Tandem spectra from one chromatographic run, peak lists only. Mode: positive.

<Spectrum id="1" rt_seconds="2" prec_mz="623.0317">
<productMz>125.9905 204.9735 287.9448 289.9432 290.9245 291.9390 311.9499 329.9534 331.9529 333.9526 351.9595 353.9549 373.9615 393.9696 395.9689 413.9777 415.9730 455.9882 457.9831 475.9961 476.9991 477.9896 478.9856 540.0059 541.0076 558.0175 559.0193 623.0320</productMz>
<height>0.044 0.040 0.045 0.080 0.048 0.037 0.046 0.041 0.125 0.052 0.099 0.048 0.040 0.226 0.041 0.167 0.156 0.217 0.066 0.257 0.037 0.406 0.056 1.000 0.126 0.330 0.041 0.878</height>
</Spectrum>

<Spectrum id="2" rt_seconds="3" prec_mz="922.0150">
<productMz>233.0739 299.0999 544.2506 585.1885 677.9730 789.9637 791.9877 922.0142</productMz>
<height>0.009 0.010 0.008 0.008 0.024 0.021 0.009 1.000</height>
</Spectrum>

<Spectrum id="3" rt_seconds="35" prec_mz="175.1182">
<productMz>95.0749 98.0487 102.0364 103.0497 112.0873 112.9226 128.0066 128.0468 129.0605 130.0627 130.0976 130.1214 131.0641 133.0462 145.0741 146.0645 147.0778 148.9016 149.0340 155.0566 158.0834 159.0752 161.0467 164.9829 173.0692</productMz>
<height>0.024 0.046 0.036 0.065 0.063 0.026 0.027 0.093 0.041 1.000 0.097 0.026 0.125 0.057 0.633 0.191 0.027 0.026 0.026 0.118 0.056 0.024 0.037 0.024 1.000</height>
</Spectrum>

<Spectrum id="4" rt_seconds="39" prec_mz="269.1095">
<productMz>98.0561 110.0618 113.0359 113.1018 120.0788 125.0696 137.0468 138.1256 141.1028 151.0879 152.0554 152.0787 153.0420 153.0646 155.0424 155.9992 166.0565 166.0858 166.1209 167.1267 183.1502 184.1499 195.0765 209.1289 211.1434 212.1466 253.1696 254.1254</productMz>
<height>0.045 0.092 0.036 0.053 0.079 0.055 0.036 0.085 0.098 0.033 0.066 0.030 0.034 0.070 0.085 0.032 0.035 0.060 0.087 0.048 0.705 0.070 0.092 0.055 1.000 0.126 0.039 0.032</height>
</Spectrum>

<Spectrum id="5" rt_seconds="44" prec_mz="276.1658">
<productMz>103.0523 112.0764 113.0295 120.0784 129.0997 130.0620 141.0971 143.0876 143.1197 146.0657 147.0898 168.0890 175.0861 175.1197 176.0880 186.1271 187.1088 190.1250 203.0864 204.0870 214.1230 231.0952 231.1456 232.1596 259.1443 260.1428 274.1308 276.1682</productMz>
<height>0.075 0.220 0.172 0.924 0.107 0.127 0.084 0.078 0.073 0.064 0.161 0.122 1.000 0.133 0.097 0.473 0.083 0.060 0.120 0.117 0.142 0.066 0.557 0.079 0.804 0.173 0.066 0.171</height>
</Spectrum>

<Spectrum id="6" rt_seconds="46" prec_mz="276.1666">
<productMz>112.0689 113.0321 120.0795 121.0792 130.0621 132.0942 141.1010 143.0816 145.0769 147.0914 168.0853 175.0880 175.1199 176.0864 186.1300 187.1326 191.0835 197.1121 203.0804 204.0904 214.1213 231.1481 232.1336 232.1548 239.0453 259.1433 260.1434 276.1667</productMz>
<height>0.106 0.193 0.788 0.080 0.063 0.074 0.102 0.077 0.066 0.154 0.062 0.982 0.209 0.160 0.444 0.137 0.066 0.066 0.219 0.071 0.095 0.439 0.070 0.134 0.062 1.000 0.220 0.131</height>
</Spectrum>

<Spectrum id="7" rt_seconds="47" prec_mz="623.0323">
<productMz>287.9484 289.9413 290.9310 291.9406 309.9539 329.9568 331.9521 333.9480 351.9600 353.9532 373.9638 393.9688 395.9678 413.9746 415.9725 455.9875 456.9882 457.9857 475.9347 475.9940 477.9882 478.9710 540.0071 541.0121 558.0165 559.0108 602.0269 623.0320</productMz>
<height>0.052 0.074 0.057 0.088 0.042 0.058 0.127 0.074 0.120 0.051 0.047 0.256 0.059 0.143 0.136 0.218 0.035 0.100 0.036 0.221 0.475 0.036 1.000 0.114 0.354 0.046 0.036 0.890</height>
</Spectrum>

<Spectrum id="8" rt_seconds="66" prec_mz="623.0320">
<productMz>125.9895 245.9400 269.9332 287.9493 289.9434 291.9382 329.9548 331.9509 333.9491 349.9662 351.9609 352.9457 353.9568 373.9619 393.9701 395.9692 413.9757 415.9721 455.9854 457.9814 475.9933 477.9890 478.9731 540.0062 541.0087 558.0161 559.0217 623.0320</productMz>
<height>0.035 0.040 0.036 0.049 0.086 0.058 0.049 0.117 0.041 0.041 0.104 0.042 0.061 0.043 0.249 0.041 0.138 0.163 0.201 0.068 0.241 0.435 0.052 1.000 0.136 0.354 0.044 0.943</height>
</Spectrum>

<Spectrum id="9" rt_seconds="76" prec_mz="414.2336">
<productMz>114.0591 138.0893 141.0865 147.0766 152.0461 155.1174 169.0968 171.0394 173.0796 173.1263 174.0859 183.1136 183.1492 187.1073 188.1139 189.1142 200.1379 201.1039 201.1272 203.1057 215.1134 215.1385 217.1091 231.1711 238.0977 241.1435 250.0725 268.1369</productMz>
<height>0.057 0.044 0.055 0.072 0.119 0.208 0.056 0.043 0.048 0.062 0.045 0.230 0.082 1.000 0.055 0.049 0.356 0.070 0.186 0.145 0.071 0.075 0.084 0.050 0.060 0.059 0.047 0.051</height>
</Spectrum>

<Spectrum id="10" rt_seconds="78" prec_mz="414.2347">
<productMz>105.0352 110.0648 125.0664 138.0881 141.1011 143.0854 143.1139 152.0479 155.0496 155.1098 173.1283 183.1124 183.1457 185.1675 187.1082 188.0869 188.1076 195.0787 200.1391 201.1077 201.1266 203.1048 215.1361 217.1209 219.0951 224.0706 229.1514 257.0666</productMz>
<height>0.066 0.073 0.076 0.075 0.144 0.058 0.078 0.094 0.060 0.109 0.067 0.157 0.105 0.074 1.000 0.070 0.117 0.060 0.305 0.107 0.114 0.061 0.131 0.114 0.064 0.066 0.065 0.066</height>
</Spectrum>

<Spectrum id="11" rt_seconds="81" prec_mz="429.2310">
<productMz>114.0668 130.0500 141.0641 143.1175 147.1091 152.0497 157.1319 167.1077 171.1533 178.1201 181.0708 182.0890 183.0774 183.1459 185.0900 197.0658 202.0898 215.1334 217.0834 220.1140 224.0896 227.0179 229.1516 241.1192 245.1091 267.0906 284.1071 365.1383</productMz>
<height>0.096 0.105 0.057 0.060 0.065 0.060 0.056 0.063 0.057 0.058 0.065 0.091 0.059 0.076 0.072 0.054 0.057 0.132 0.054 0.060 0.070 0.067 0.320 0.072 1.000 0.068 0.081 0.059</height>
</Spectrum>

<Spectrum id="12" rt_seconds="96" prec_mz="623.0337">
<productMz>125.9908 269.9369 287.9496 289.9423 290.9263 291.9396 329.9556 331.9524 333.9486 349.9661 351.9562 353.9534 373.9661 391.9758 393.9705 411.9848 413.9796 415.9706 455.9874 457.9800 475.9920 477.9897 478.9852 540.0073 541.0089 558.0187 559.0199 623.0327</productMz>
<height>0.036 0.039 0.040 0.066 0.055 0.043 0.041 0.141 0.051 0.035 0.060 0.059 0.046 0.039 0.222 0.037 0.148 0.142 0.205 0.078 0.244 0.410 0.045 1.000 0.121 0.300 0.039 0.853</height>
</Spectrum>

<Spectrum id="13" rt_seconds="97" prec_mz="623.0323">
<productMz>125.9890 204.9759 248.9803 269.9382 287.9483 289.9444 291.9400 292.9252 329.9553 331.9514 333.9464 351.9547 353.9598 373.9672 393.9704 395.9671 413.9773 415.9718 455.9847 457.9852 475.9938 477.9874 478.9877 540.0071 541.0086 558.0172 559.0229 623.0309</productMz>
<height>0.045 0.047 0.037 0.043 0.052 0.082 0.058 0.037 0.049 0.104 0.045 0.093 0.041 0.052 0.238 0.051 0.140 0.116 0.220 0.092 0.218 0.388 0.057 1.000 0.120 0.312 0.043 0.942</height>
</Spectrum>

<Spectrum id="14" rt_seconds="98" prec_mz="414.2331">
<productMz>138.0838 141.1015 144.0756 155.0870 155.1149 156.1086 173.1299 181.1534 183.1091 183.1494 184.1061 185.1663 187.0571 187.1064 188.0811 188.1104 197.1315 200.1374 201.1238 202.1279 203.1001 211.0993 211.1161 215.1431 217.1214 229.1491 266.1466 310.1771</productMz>
<height>0.038 0.076 0.039 0.028 0.155 0.024 0.036 0.025 0.218 0.045 0.024 0.032 0.026 1.000 0.027 0.106 0.030 0.242 0.103 0.037 0.075 0.023 0.029 0.033 0.072 0.034 0.025 0.027</height>
</Spectrum>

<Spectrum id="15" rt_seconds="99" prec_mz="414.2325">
<productMz>98.0235 110.0731 138.0858 141.1001 144.0796 155.1153 156.1191 171.1101 173.1203 175.0867 183.0633 183.1091 187.0438 187.1071 188.0919 188.1102 193.1357 194.0406 197.1607 200.1384 201.1255 203.0857 203.1059 211.1080 211.1449 217.1198 228.1315 229.1643</productMz>
<height>0.026 0.027 0.038 0.076 0.038 0.154 0.018 0.020 0.024 0.021 0.020 0.141 0.020 1.000 0.041 0.062 0.016 0.016 0.018 0.326 0.077 0.023 0.071 0.024 0.031 0.042 0.019 0.030</height>
</Spectrum>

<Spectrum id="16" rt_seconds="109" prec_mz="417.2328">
<productMz>129.1008 130.0891 141.1080 155.1087 156.0966 157.1047 173.1278 174.1336 183.1086 183.1479 185.1675 187.1084 188.1098 197.1237 199.1107 199.1749 200.1419 201.1236 211.1427 217.0793 217.1164 218.1195 225.1240 229.1453 243.1254 245.1328 245.1629 245.1956</productMz>
<height>0.061 0.129 0.067 0.073 0.087 0.059 0.624 0.080 0.217 0.139 0.111 1.000 0.179 0.099 0.085 0.063 0.063 0.383 0.070 0.126 0.954 0.193 0.074 0.107 0.060 0.061 0.060 0.084</height>
</Spectrum>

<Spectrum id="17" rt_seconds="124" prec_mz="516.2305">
<productMz>114.0658 120.0793 149.0916 161.1095 173.0939 175.1210 183.1178 184.0688 185.0592 196.0974 199.1084 203.0674 214.0205 215.1362 217.1192 229.1476 230.1571 231.0611 238.0669 241.0836 243.1144 244.1623 258.1210 268.1318 300.1085 311.1341 342.0794 459.1739</productMz>
<height>0.081 0.070 0.062 0.056 1.000 0.093 0.056 0.070 0.123 0.059 0.054 0.199 0.058 0.051 0.053 0.157 0.053 0.190 0.064 0.065 0.070 0.091 0.055 0.055 0.077 0.051 0.068 0.051</height>
</Spectrum>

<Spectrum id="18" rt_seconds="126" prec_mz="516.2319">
<productMz>147.1118 171.1112 173.0925 174.0968 185.0519 187.1120 203.0645 204.0701 209.1671 210.1328 211.1010 212.1074 214.0343 214.1015 226.1206 229.1429 230.1116 230.1465 231.0545 231.1028 232.0676 256.1221 283.1258 286.1718 342.1357 344.1551 413.1088 492.2591</productMz>
<height>0.051 0.056 1.000 0.071 0.157 0.061 0.146 0.049 0.054 0.047 0.055 0.054 0.051 0.054 0.051 0.065 0.063 0.064 0.203 0.072 0.048 0.050 0.048 0.062 0.047 0.045 0.054 0.047</height>
</Spectrum>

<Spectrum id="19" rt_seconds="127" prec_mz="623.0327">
<productMz>125.9905 245.9351 247.9313 267.9368 287.9484 289.9407 290.9273 329.9567 331.9508 333.9455 349.9652 351.9585 353.9561 393.9695 395.9634 413.9760 415.9729 455.9863 457.9789 475.9915 477.9886 478.9883 539.8667 540.0059 541.0139 558.0172 559.0205 623.0333</productMz>
<height>0.041 0.041 0.048 0.042 0.049 0.067 0.053 0.045 0.112 0.050 0.045 0.100 0.058 0.255 0.047 0.141 0.128 0.215 0.070 0.260 0.456 0.052 0.043 1.000 0.109 0.330 0.042 0.953</height>
</Spectrum>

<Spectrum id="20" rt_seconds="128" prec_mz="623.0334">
<productMz>125.9883 245.9360 269.9367 274.9290 287.9474 289.9428 290.9305 311.9511 329.9561 331.9536 351.9588 353.9515 373.9702 393.9720 395.9616 413.9753 415.9733 416.9527 455.9870 457.9810 475.9924 477.9893 478.9880 540.0080 541.0097 558.0169 559.0189 623.0316</productMz>
<height>0.043 0.037 0.037 0.034 0.049 0.054 0.035 0.046 0.044 0.111 0.091 0.047 0.036 0.217 0.040 0.161 0.142 0.035 0.212 0.068 0.249 0.371 0.052 1.000 0.117 0.356 0.042 0.856</height>
</Spectrum>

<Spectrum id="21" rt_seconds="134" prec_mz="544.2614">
<productMz>110.0715 118.0825 143.1223 155.0782 159.0744 162.0461 169.0693 173.0953 175.0839 175.1112 187.0453 187.0746 187.1062 197.1274 199.0865 201.1243 213.1157 217.0845 217.1226 220.0995 229.1154 229.1546 244.1672 245.0516 245.1118 246.1191 301.1725 309.1592</productMz>
<height>0.033 0.037 0.048 0.042 0.107 0.036 0.031 0.070 0.052 0.048 0.033 0.128 0.051 0.036 0.035 0.057 0.039 0.038 0.071 0.034 0.032 0.064 0.041 0.038 1.000 0.178 0.072 0.031</height>
</Spectrum>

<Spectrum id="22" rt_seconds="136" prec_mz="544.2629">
<productMz>114.0675 132.0990 145.0590 148.0577 155.0792 159.0807 169.0575 175.1133 185.1033 187.0665 197.1217 199.1075 201.1228 203.1041 215.1463 217.1195 227.1065 229.1236 229.1501 230.0815 233.1500 244.1405 245.1111 246.1140 247.1215 255.1430 258.1409 272.1671</productMz>
<height>0.031 0.028 0.033 0.043 0.035 0.068 0.025 0.040 0.025 0.154 0.027 0.041 0.061 0.030 0.029 0.066 0.036 0.029 0.052 0.028 0.026 0.033 1.000 0.109 0.030 0.039 0.032 0.051</height>
</Spectrum>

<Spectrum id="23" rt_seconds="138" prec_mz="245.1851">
<productMz>95.0802 105.0692 120.0644 130.0829 131.0405 131.0554 132.1062 145.0754 146.0589 146.0813 152.1084 155.0574 156.0614 157.0762 162.0719 166.1244 171.0195 171.0535 172.0883 173.0699 182.1566 183.0541 184.0526 187.0495 197.1225 201.0069 201.0647 202.0678</productMz>
<height>0.040 0.040 0.044 0.084 0.040 0.039 0.045 0.191 0.041 0.051 0.065 0.372 0.104 0.097 0.038 0.046 0.051 0.133 0.112 0.142 0.041 0.354 0.095 0.043 0.042 0.040 1.000 0.162</height>
</Spectrum>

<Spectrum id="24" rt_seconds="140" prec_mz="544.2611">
<productMz>141.0677 143.1192 147.0978 148.0530 155.0784 159.0750 169.0954 175.1201 183.1139 187.0691 197.1211 199.1019 200.0701 201.1287 212.1028 213.0818 217.1181 227.1029 229.1156 229.1584 244.1227 244.1655 245.1126 246.1169 247.1176 257.0719 279.1263 284.1649</productMz>
<height>0.018 0.017 0.014 0.019 0.013 0.102 0.013 0.019 0.015 0.101 0.018 0.030 0.014 0.018 0.020 0.015 0.045 0.062 0.013 0.021 0.015 0.022 1.000 0.111 0.021 0.013 0.015 0.013</height>
</Spectrum>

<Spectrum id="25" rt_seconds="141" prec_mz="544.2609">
<productMz>141.0562 148.0554 155.0801 157.1363 159.0748 175.1016 175.1253 187.0711 188.0712 197.1242 199.1095 212.1026 217.1142 227.0998 228.1071 229.1556 245.0418 245.1118 245.1828 246.1150 247.1217 300.1548 358.1892</productMz>
<height>0.011 0.025 0.018 0.016 0.101 0.011 0.012 0.074 0.014 0.019 0.016 0.025 0.036 0.024 0.012 0.012 0.034 1.000 0.013 0.121 0.015 0.011 0.013</height>
</Spectrum>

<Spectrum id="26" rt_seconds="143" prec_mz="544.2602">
<productMz>114.0634 148.0598 159.0747 187.0692 188.0709 197.1250 199.1050 227.1028 229.1569 244.1645 245.1119 246.1149 272.1487</productMz>
<height>0.010 0.033 0.092 0.101 0.011 0.013 0.015 0.013 0.015 0.014 1.000 0.133 0.011</height>
</Spectrum>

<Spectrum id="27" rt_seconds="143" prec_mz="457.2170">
<productMz>129.1004 131.1162 143.0449 147.1122 148.1591 185.0546 185.0927 187.1066 195.0400 203.0643 212.1032 213.0845 215.1392 216.1414 225.1235 226.1531 229.1546 230.0786 231.0610 231.0964 242.1490 244.1653 245.1680 293.0796 325.1488 326.1741 327.1328 357.2435</productMz>
<height>0.126 0.075 0.081 0.206 0.084 0.711 0.111 0.088 0.089 0.418 0.131 0.383 0.533 0.133 0.072 0.115 0.140 0.090 0.436 0.081 0.088 1.000 0.139 0.072 0.077 0.092 0.070 0.147</height>
</Spectrum>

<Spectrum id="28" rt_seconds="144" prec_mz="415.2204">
<productMz>112.0826 116.0665 129.1026 141.0633 155.1134 156.0988 157.0968 159.0808 166.0669 171.0829 175.1173 182.1087 187.1050 195.1087 196.0985 197.1288 200.1399 201.0938 201.1235 204.1335 214.1098 215.1404 216.1381 217.1268 223.1556 229.1233 229.1538 244.1270</productMz>
<height>0.082 0.185 0.132 0.122 0.082 0.087 0.121 0.082 0.113 0.091 0.322 0.081 1.000 0.092 0.111 0.150 0.158 0.083 0.370 0.095 0.133 0.089 0.095 0.087 0.085 0.134 0.100 0.082</height>
</Spectrum>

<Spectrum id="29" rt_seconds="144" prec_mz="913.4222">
<productMz>212.1025 213.0866 214.0939 229.1558 230.1120 231.0694 244.1592 245.1080 245.1716 298.1747 310.1086 327.1292 328.1326 345.0389 345.1062 357.2405 442.1587 481.1837 540.1525 557.1873 558.1847 653.2044 654.2217 670.2236 670.2902 671.2620 683.3666 913.4325</productMz>
<height>0.083 0.079 0.064 0.094 0.073 0.107 0.373 0.262 0.083 0.084 0.064 0.079 0.081 0.076 0.313 0.169 0.106 0.068 0.138 0.410 0.091 0.121 0.070 0.096 0.123 0.087 0.086 1.000</height>
</Spectrum>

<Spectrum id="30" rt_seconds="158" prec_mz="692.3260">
<productMz>120.0794 129.0991 130.0854 147.1085 157.0595 173.1276 185.0941 187.1058 201.1214 212.1035 226.1522 230.1129 240.0974 241.1015 244.1641 245.1247 245.1667 258.1087 259.1008 263.1063 330.1645 359.1726 387.1581 391.2282 405.1809 630.3153 648.3340 649.3286</productMz>
<height>0.221 0.048 0.047 0.108 0.064 0.049 0.047 0.062 0.064 0.101 0.144 0.140 0.261 0.047 1.000 0.044 0.162 0.334 0.057 0.207 0.044 0.074 0.046 0.100 0.051 0.077 0.168 0.098</height>
</Spectrum>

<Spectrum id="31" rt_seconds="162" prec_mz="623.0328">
<productMz>110.0690 247.9331 269.9386 287.9461 289.9440 290.9294 291.9396 329.9576 331.9536 351.9611 352.9510 353.9558 373.9699 393.9691 395.9616 413.9762 415.9724 455.9868 457.9822 475.9938 477.9896 478.9757 539.8999 540.0042 541.0089 558.0166 559.0244 623.0330</productMz>
<height>0.058 0.037 0.038 0.042 0.068 0.051 0.039 0.060 0.114 0.083 0.036 0.038 0.052 0.224 0.053 0.151 0.129 0.196 0.056 0.234 0.351 0.043 0.060 1.000 0.119 0.297 0.052 0.874</height>
</Spectrum>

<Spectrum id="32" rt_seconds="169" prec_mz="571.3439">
<productMz>129.1008 157.0953 175.1140 183.1474 185.0912 185.1238 185.1637 186.1678 187.1018 203.1008 204.1027 213.0861 213.1581 214.1617 215.1355 217.1207 228.1773 229.1529 239.2114 244.1609 245.1125 256.1621 270.1807 271.1835 341.2548 342.2603 369.2504 370.2469</productMz>
<height>0.104 0.046 0.028 0.034 0.042 0.046 0.573 0.059 0.028 1.000 0.097 0.046 0.605 0.061 0.041 0.046 0.032 0.053 0.027 0.040 0.094 0.027 0.951 0.193 0.222 0.026 0.129 0.031</height>
</Spectrum>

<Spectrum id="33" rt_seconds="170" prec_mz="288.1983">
<productMz>110.0686 114.0649 116.0684 120.0778 129.1017 130.0656 132.0424 140.0814 152.0803 157.0755 158.0607 159.0570 160.0724 166.1162 175.0876 175.1165 185.0683 185.1617 186.0880 187.0886 198.1194 213.1615 224.0852 224.1304 243.1454 254.1489 270.1804 271.1759</productMz>
<height>0.165 1.000 0.229 0.391 0.196 0.395 0.218 0.348 0.178 0.226 0.963 0.254 0.203 0.180 0.172 0.649 0.170 0.409 0.487 0.240 0.166 0.215 0.175 0.189 0.434 0.218 0.279 0.201</height>
</Spectrum>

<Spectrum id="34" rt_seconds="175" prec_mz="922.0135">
<productMz>173.1018 187.1085 203.0971 215.1043 215.1377 216.1445 217.1173 228.1039 228.1401 229.1388 229.1573 230.1059 231.0889 239.0884 244.0887 244.1245 245.1090 246.0980 432.1154 459.2243 539.2012 540.2409 659.2598 660.2950 790.0106 918.4155 919.3808 922.0126</productMz>
<height>0.015 0.028 0.020 0.019 0.030 0.024 0.018 0.018 0.019 0.026 0.045 0.028 0.019 0.023 0.018 0.020 0.043 0.016 0.018 0.018 0.017 0.029 0.016 0.017 0.022 0.016 0.020 1.000</height>
</Spectrum>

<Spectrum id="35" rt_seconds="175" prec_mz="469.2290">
<productMz>110.0671 114.0581 120.0756 129.1019 130.0857 136.0731 147.1134 173.1253 175.1159 181.0922 182.1271 185.1638 187.1073 197.1237 199.1068 199.1760 201.1242 211.1112 215.1345 226.1530 229.1542 230.1559 243.1233 244.1660 245.1126 246.1182 258.1142 414.1925</productMz>
<height>0.116 0.129 0.081 0.148 0.108 0.184 0.133 0.081 0.150 0.124 0.092 0.094 0.091 0.191 0.088 0.102 0.096 0.081 0.092 0.148 0.389 0.121 0.081 0.529 1.000 0.112 0.106 0.084</height>
</Spectrum>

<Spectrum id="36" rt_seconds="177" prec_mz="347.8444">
<productMz>129.1003 136.0731 142.1196 147.1096 166.0506 175.1158 182.0822 185.0538 187.0847 187.1449 201.1248 213.0857 215.1389 226.0885 226.1196 227.0940 233.1443 241.0971 244.1305 244.1616 255.1081 268.0952 269.0849 283.1127 286.1008 287.1064 288.1124 301.1166</productMz>
<height>0.342 0.215 0.286 0.454 0.195 0.274 0.234 0.179 0.305 0.942 0.199 0.347 0.266 0.595 0.200 0.203 0.368 0.419 0.295 1.000 0.221 0.189 0.208 0.246 0.182 0.555 0.240 0.326</height>
</Spectrum>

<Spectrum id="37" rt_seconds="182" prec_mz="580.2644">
<productMz>120.0777 141.0963 173.0526 173.0715 173.0946 173.1275 177.1008 191.0796 197.1239 201.1169 203.1028 205.0939 215.1369 217.0809 229.1194 229.1562 235.1052 243.1342 244.1118 244.1440 244.1654 245.0721 248.1405 263.1017 302.0974 320.1243 350.1624 578.3019</productMz>
<height>1.000 0.189 0.421 0.300 0.313 0.176 0.294 0.217 0.259 0.281 0.275 0.364 0.439 0.450 0.319 0.251 0.273 0.323 0.208 0.175 0.273 0.420 0.175 0.200 0.205 0.457 0.173 0.193</height>
</Spectrum>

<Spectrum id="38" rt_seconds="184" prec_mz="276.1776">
<productMz>103.0507 115.0845 120.0790 129.1006 130.0841 132.1017 143.0840 147.0796 147.1125 164.0654 182.1536 184.1320 198.1513 208.1292 209.1300 211.1414 212.1471 216.1556 217.1345 226.1528 227.1590 231.1724 240.1608 244.1249 244.1655 245.1665 254.1486 276.1777</productMz>
<height>0.070 0.227 1.000 0.397 0.105 0.057 0.042 0.047 0.132 0.046 0.127 0.383 0.042 0.060 0.063 0.099 0.079 0.047 0.071 0.394 0.082 0.109 0.068 0.087 0.585 0.132 0.043 0.052</height>
</Spectrum>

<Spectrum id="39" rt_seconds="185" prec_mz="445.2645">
<productMz>110.0666 116.0665 120.0812 129.0995 130.0855 141.1002 147.1095 155.1152 158.0834 170.0678 175.1161 187.1083 187.1454 199.1814 201.0823 210.1122 215.1402 227.1744 229.1498 233.1553 237.1593 244.1637 260.1961 267.1566 269.1272 270.1770 401.2741 443.1562</productMz>
<height>0.133 0.132 0.293 0.542 1.000 0.140 0.787 0.210 0.138 0.138 0.267 0.347 0.420 0.481 0.168 0.181 0.314 0.147 0.263 0.167 0.486 0.176 0.230 0.134 0.135 0.256 0.234 0.136</height>
</Spectrum>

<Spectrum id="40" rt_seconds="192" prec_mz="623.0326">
<productMz>125.9914 136.0759 204.9735 245.9361 269.9346 287.9448 289.9416 290.9287 291.9371 311.1339 329.9622 331.9547 333.9448 351.9581 373.9669 393.8928 393.9674 413.9772 415.9729 455.9865 457.9747 475.9954 477.9907 540.0064 541.0083 558.0176 559.0107 623.0302</productMz>
<height>0.035 0.036 0.045 0.035 0.046 0.054 0.068 0.043 0.038 0.044 0.039 0.106 0.038 0.091 0.044 0.036 0.221 0.154 0.166 0.203 0.051 0.209 0.392 1.000 0.125 0.311 0.050 0.998</height>
</Spectrum>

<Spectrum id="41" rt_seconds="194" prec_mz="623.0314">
<productMz>215.1423 269.9349 287.9440 289.9429 290.9261 291.9349 309.9514 331.9514 333.9477 336.9547 351.9608 352.9435 353.9553 373.9626 393.9701 413.9756 415.9698 455.9855 457.9845 475.9951 477.9871 478.9825 540.0068 541.0135 558.0148 559.0197 623.0322</productMz>
<height>0.040 0.039 0.036 0.055 0.048 0.043 0.038 0.105 0.036 0.035 0.085 0.038 0.055 0.059 0.211 0.160 0.118 0.158 0.078 0.230 0.364 0.056 1.000 0.129 0.321 0.063 0.898</height>
</Spectrum>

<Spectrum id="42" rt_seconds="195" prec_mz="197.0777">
<productMz>95.0343 105.0729 106.0255 107.0578 107.0830 111.0544 111.9488 116.0552 121.0754 122.0632 122.0817 125.0667 126.0808 129.0682 135.0860 136.0912 138.1296 139.1074 141.0478 151.0068 153.0474 163.0753 166.1102 170.0946 178.1298 182.0866 183.1129 185.0647</productMz>
<height>0.062 0.062 0.059 0.062 0.088 0.051 0.051 0.054 0.104 0.077 0.083 0.150 0.079 0.051 1.000 0.164 0.104 0.168 0.054 0.051 0.054 0.059 0.058 0.060 0.052 0.201 0.055 0.093</height>
</Spectrum>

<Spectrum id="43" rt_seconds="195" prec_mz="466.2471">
<productMz>120.0788 129.1019 158.0809 159.0747 173.1292 183.1139 189.0853 197.1326 209.1315 211.1247 212.0984 215.1417 217.0807 225.1630 227.1396 229.1544 235.1145 235.1525 244.1628 263.1393 303.2117 321.2200 322.2210 339.2198 359.1673 391.2346 396.2492 414.2610</productMz>
<height>0.281 0.124 0.168 0.136 0.121 0.120 0.384 0.151 0.305 0.120 0.454 0.208 0.245 0.130 0.251 0.145 0.114 0.128 0.286 0.160 0.459 1.000 0.304 0.281 0.137 0.117 0.445 0.287</height>
</Spectrum>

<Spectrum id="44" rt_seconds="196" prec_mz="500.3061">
<productMz>120.0767 129.0993 130.0813 131.0791 136.0757 147.1111 156.0731 159.0771 183.1147 183.1513 187.1096 195.1169 197.1255 201.1198 213.1654 215.1428 223.0778 223.1373 226.1539 227.1370 229.1543 230.1200 230.1594 231.1576 244.1652 245.1126 254.1447 321.2226</productMz>
<height>0.049 0.055 0.032 0.129 0.047 0.048 0.033 0.100 0.057 0.043 0.053 0.030 0.029 0.040 0.032 0.032 0.033 0.048 0.029 0.030 1.000 0.032 0.091 0.029 0.052 0.072 0.032 0.031</height>
</Spectrum>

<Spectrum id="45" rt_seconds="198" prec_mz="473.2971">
<productMz>120.0810 132.0979 152.1053 175.0850 183.1098 185.1622 197.1270 198.1269 199.1781 201.0937 201.1280 203.0725 209.0955 213.1264 213.1588 215.1376 216.1423 228.1300 229.0898 229.1181 229.1611 230.1411 243.1340 244.1602 251.1041 256.1491 295.1854 298.0854</productMz>
<height>0.488 0.257 0.178 0.187 0.373 0.213 0.493 0.227 0.453 0.232 0.681 0.185 0.205 0.169 0.185 1.000 0.168 0.211 0.170 0.359 0.182 0.224 0.636 0.276 0.171 0.195 0.291 0.185</height>
</Spectrum>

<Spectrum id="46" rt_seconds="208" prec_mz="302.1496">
<productMz>105.0680 114.0634 121.0980 129.0943 130.0899 142.1173 146.0952 169.0759 170.0785 173.1269 184.0621 185.0705 192.0993 200.1602 211.1210 213.1417 214.0731 215.0795 222.1564 223.1152 227.0860 228.1373 229.1329 239.1281 250.1510 257.1269 258.1314 302.1475</productMz>
<height>0.027 0.333 0.024 0.023 0.033 0.080 0.060 0.038 0.027 0.024 0.030 0.025 0.027 0.026 0.043 0.033 0.034 0.075 0.024 0.027 0.026 0.029 0.113 0.033 0.024 1.000 0.231 0.025</height>
</Spectrum>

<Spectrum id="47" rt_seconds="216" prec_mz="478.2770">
<productMz>107.0469 120.0783 133.0633 134.0666 137.0412 155.0815 158.0782 159.0818 159.1175 197.1294 199.1791 213.1269 227.1767 229.1580 235.1125 245.0949 263.1068 264.1077 281.1123 282.1232 284.1247 299.1250 300.1367 331.2042 349.2115 367.2290 380.2902 478.2706</productMz>
<height>0.883 0.326 1.000 0.384 0.181 0.147 0.170 0.160 0.169 0.162 0.364 0.153 0.199 0.166 0.164 0.167 0.522 0.351 0.527 0.265 0.432 0.199 0.146 0.211 0.192 0.146 0.257 0.223</height>
</Spectrum>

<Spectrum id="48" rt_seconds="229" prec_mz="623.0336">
<productMz>125.9920 248.9783 287.9504 289.9383 291.9396 311.9504 331.9552 333.9504 351.9587 353.9552 371.9674 373.9567 393.9709 395.9674 413.9729 415.9743 455.9870 457.9850 475.9940 477.9875 478.9919 540.0074 541.0078 558.0145 559.0165 623.0328</productMz>
<height>0.041 0.044 0.053 0.048 0.040 0.038 0.107 0.037 0.081 0.053 0.048 0.036 0.251 0.066 0.126 0.141 0.182 0.070 0.245 0.354 0.061 0.943 0.119 0.302 0.054 1.000</height>
</Spectrum>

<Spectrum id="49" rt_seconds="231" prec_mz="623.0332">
<productMz>125.9894 245.9366 269.9362 289.9447 290.9258 291.9382 292.9224 331.9506 333.9486 349.9649 351.9585 353.9545 373.9617 393.9681 395.9668 413.9766 415.9758 455.9857 457.9858 475.9931 477.9889 478.9876 539.8853 540.0054 541.0042 558.0197 559.0188 623.0325</productMz>
<height>0.038 0.039 0.045 0.059 0.041 0.059 0.044 0.136 0.043 0.040 0.076 0.055 0.040 0.180 0.043 0.158 0.113 0.165 0.060 0.260 0.334 0.037 0.035 1.000 0.110 0.364 0.051 0.848</height>
</Spectrum>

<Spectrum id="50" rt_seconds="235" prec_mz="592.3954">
<productMz>114.0631 123.1157 129.1024 130.0848 147.1126 173.1234 175.1100 185.1342 186.1250 204.1331 209.1321 215.1384 227.1104 227.1309 229.1529 243.1282 244.1573 250.1499 335.2342 336.2359 354.2474 428.2644 556.3669 571.3224 574.3807 575.3886 590.3477 592.3954</productMz>
<height>0.188 0.043 0.124 0.133 0.350 0.045 0.055 0.044 0.081 0.359 0.042 0.042 0.042 0.043 0.073 0.041 0.044 0.056 0.072 0.050 0.042 0.043 0.056 0.042 0.248 0.143 0.079 1.000</height>
</Spectrum>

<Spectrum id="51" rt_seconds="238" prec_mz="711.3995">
<productMz>158.0921 175.1185 176.1247 229.1493 244.1640 245.1207 335.2328 336.2449 369.2124 410.2714 428.2467 428.2802 535.2885 595.4413 596.3847 613.2502 613.4318 614.4367 615.4482 630.3620 631.4407 632.3617 632.4481 633.4503 676.3900 709.3264 709.4109 711.4006</productMz>
<height>0.036 0.301 0.015 0.024 0.016 0.018 0.037 0.015 0.013 0.021 0.014 0.012 0.013 0.026 0.014 0.016 1.000 0.361 0.064 0.013 0.278 0.014 0.082 0.020 0.014 0.015 0.019 0.718</height>
</Spectrum>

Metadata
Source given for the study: animalia
Instrument: maXis
Preparation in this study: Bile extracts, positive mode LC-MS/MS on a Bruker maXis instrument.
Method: positive mode LC-MS/MS, maXis
Material: bile
Title: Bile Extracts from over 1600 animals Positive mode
